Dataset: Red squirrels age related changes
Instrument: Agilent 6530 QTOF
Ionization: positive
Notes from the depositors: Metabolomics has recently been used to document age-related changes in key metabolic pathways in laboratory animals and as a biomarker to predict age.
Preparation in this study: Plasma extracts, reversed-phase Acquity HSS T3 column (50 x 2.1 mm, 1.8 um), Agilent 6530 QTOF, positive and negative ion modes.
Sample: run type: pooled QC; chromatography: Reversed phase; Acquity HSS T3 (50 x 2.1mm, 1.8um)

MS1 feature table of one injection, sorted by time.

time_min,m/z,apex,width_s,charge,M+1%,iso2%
27.63,185.109,2.2e3,4,-,-,-
27.66,139.983,2.6e3,11,-,-,-
27.67,687.566,3.0e3,29,-,-,-
27.67,949.734,2.3e3,21,-,-,-
27.70,370.355,3.0e3,97,-,-,-
27.72,185.113,2.5e3,3,-,-,-
27.72,144.971,2.3e3,13,-,-,-
27.73,787.613,2.3e3,20,-,-,-
27.76,305.019,2.8e3,11,-,-,-
27.79,648.630,4.4e3,7,1,52,-
27.80,630.612,2.6e3,8,1,49,-
27.82,290.927,2.5e3,27,-,-,-
27.87,786.605,2.7e3,66,-,-,-
27.89,305.019,2.7e3,5,-,-,-
27.90,683.524,2.5e3,8,1,56,39
27.92,928.787,4.7e3,22,-,-,-
27.93,823.681,2.3e3,37,-,-,-
27.94,901.755,3.7e3,55,-,-,-
27.95,147.954,2.5e3,19,-,-,-
27.96,427.829,3.3e3,10,-,-,-
27.97,290.931,2.3e3,9,-,-,-
27.98,837.684,1.1e4,9,1,54,18
27.98,427.327,6.0e3,10,1,23,-
28.00,913.802,4.1e3,76,-,-,-
28.02,928.804,5.3e3,62,-,-,-
28.05,619.529,3.6e3,7,1,45,14
28.09,290.930,2.3e3,10,1,26,-
28.12,185.110,3.0e3,27,-,-,-
28.12,305.016,2.7e3,21,-,-,-
28.16,158.014,2.3e3,5,-,-,-
28.17,147.954,2.5e3,24,-,-,-
28.18,699.534,9.6e3,19,-,-,-
28.18,880.697,2.3e3,8,-,-,-
28.19,919.720,6.4e3,106,-,-,-
28.21,700.538,4.7e3,19,-,-,-
28.22,624.630,2.4e3,6,1,56,-
28.23,646.611,3.0e3,8,1,45,-
28.25,128.981,2.3e3,5,-,-,-
28.27,881.758,1.2e4,86,-,-,-
28.30,633.508,8.7e3,8,1,50,13
28.31,305.018,2.8e3,10,-,-,-
28.34,856.685,3.7e3,12,-,-,-
28.36,690.637,3.8e3,8,1,48,22
28.37,668.654,3.7e3,8,-,-,-
28.37,460.859,2.4e3,54,-,-,-
28.37,912.801,5.8e3,79,-,-,-
28.38,701.549,6.2e3,28,1,49,-
28.38,961.703,2.3e3,58,1,68,78
28.40,882.761,7.3e3,85,-,-,-
28.40,182.973,5.6e3,44,1,16,-
28.41,139.982,2.5e3,42,-,-,-
28.42,460.357,3.7e3,59,1,29,-
28.42,886.680,3.5e3,57,-,-,-
28.43,129.030,2.6e3,37,-,-,-
28.45,645.544,1.2e4,9,1,47,14
28.45,185.108,2.8e3,5,-,-,-
28.49,847.590,3.4e3,9,1,72,30
28.49,129.031,2.5e3,16,-,-,-
28.50,636.630,8.5e3,8,1,46,-
28.51,618.619,5.1e3,9,1,52,14
28.51,885.677,4.8e3,58,-,-,-
28.57,844.682,3.7e3,11,1,56,-
28.57,147.952,2.6e3,3,-,-,-
28.61,599.505,2.3e3,51,-,-,-
28.63,920.725,4.3e3,102,-,-,-
28.73,659.527,4.6e3,11,1,46,26
28.80,185.110,2.8e3,21,-,-,-
28.83,673.584,3.6e3,120,-,-,-
28.86,214.987,2.6e3,66,1,25,-
28.87,290.928,2.4e3,74,-,-,-
28.91,139.982,2.4e3,41,-,-,-
28.94,829.713,2.7e3,16,-,-,-
28.97,167.068,3.3e3,72,-,-,-
28.98,305.018,2.7e3,16,-,-,-
29.05,305.011,2.5e3,3,-,-,-
29.06,185.109,2.5e3,6,-,-,-
29.07,681.562,4.4e3,56,-,-,-
29.08,182.973,5.5e3,75,-,-,-
29.10,305.019,2.8e3,9,-,-,-
29.10,902.742,2.3e3,64,-,-,-
29.14,672.579,1.2e4,126,-,-,-
29.15,185.113,2.6e3,7,-,-,-
29.19,894.699,4.1e3,13,1,75,-
29.22,682.565,2.3e3,34,-,-,-
29.22,928.781,4.3e3,16,-,-,-
29.30,685.547,3.9e3,35,-,-,-
29.31,929.779,2.5e3,14,-,-,-
29.32,185.115,2.6e3,7,-,-,-
29.35,870.700,5.5e3,13,1,58,-
29.36,305.012,2.6e3,6,-,-,-
29.38,687.551,2.3e3,7,-,-,-
29.38,629.548,2.4e3,9,1,47,-
29.38,147.955,2.3e3,13,-,-,-
29.39,629.552,2.6e3,7,1,44,-
29.40,935.736,2.7e3,13,1,61,-
29.43,158.999,3.6e3,151,-,-,-
29.47,305.019,2.9e3,14,-,-,-
29.47,954.765,2.4e3,24,-,-,-
29.53,305.017,2.9e3,3,-,-,-
29.58,305.013,2.7e3,4,-,-,-
29.58,632.635,4.9e3,10,1,54,-
29.60,650.646,8.4e3,10,1,50,13
29.62,147.953,2.3e3,9,-,-,-
29.63,185.116,2.5e3,4,-,-,-
29.63,290.928,2.4e3,30,-,-,-
29.78,214.989,2.7e3,8,-,-,-
29.79,929.763,4.6e3,39,-,-,-
29.80,920.743,2.3e3,26,-,-,-
29.81,305.020,3.1e3,25,-,-,-
29.88,139.980,2.4e3,24,-,-,-
29.93,147.955,2.4e3,14,-,-,-
29.94,929.756,4.8e3,4,-,-,-
